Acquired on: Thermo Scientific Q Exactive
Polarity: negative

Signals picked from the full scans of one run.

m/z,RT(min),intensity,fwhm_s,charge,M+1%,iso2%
429.154,9.15,2.6e5,8,1,22,-
407.172,9.15,1.9e5,10,1,25,-
487.113,9.15,1.4e5,11,-,-,-
398.123,9.15,7.7e4,13,-,-,-
220.971,9.15,6.8e4,10,-,-,-
489.110,9.15,4.7e4,8,-,-,-
195.906,9.15,4.6e4,11,-,-,-
227.087,9.15,4.5e4,11,-,-,-
100.040,9.15,4.1e4,100,-,-,-
130.066,9.15,4.0e4,10,-,-,-
204.046,9.15,4.0e4,13,-,-,-
266.078,9.15,4.0e4,7,-,-,-
368.161,9.18,4.6e5,11,1,20,-
115.076,9.18,3.1e5,97,-,-,-
239.059,9.18,2.3e5,13,-,-,-
319.000,9.18,1.8e5,13,-,-,-
204.079,9.18,1.7e5,14,-,-,-
88.997,9.18,1.4e5,17,-,-,-
330.919,9.18,1.3e5,14,-,-,-
348.139,9.18,7.2e4,13,-,-,-
157.024,9.18,7.1e4,123,-,-,-
241.056,9.18,6.7e4,8,-,-,-
159.092,9.18,6.1e4,13,-,-,-
277.015,9.18,5.4e4,13,-,-,-
425.123,9.18,5.4e4,13,-,-,-
412.125,9.18,4.8e4,13,-,-,-
472.146,9.18,4.7e4,8,-,-,-
200.023,9.18,4.6e4,23,-,-,-
376.958,9.18,4.4e4,14,-,-,-
252.941,9.18,4.3e4,18,-,-,-
548.015,9.18,4.2e4,13,-,-,-
183.102,9.18,4.1e4,26,-,-,-
213.149,9.18,3.9e4,13,-,-,-
390.143,9.20,4.1e5,13,1,25,-
106.041,9.20,4.0e5,109,-,-,-
119.050,9.20,3.7e5,18,-,-,-
232.069,9.20,2.9e5,79,-,-,-
194.906,9.20,2.8e5,72,-,-,-
115.921,9.20,1.6e5,13,-,-,-
356.171,9.20,1.4e5,20,-,-,-
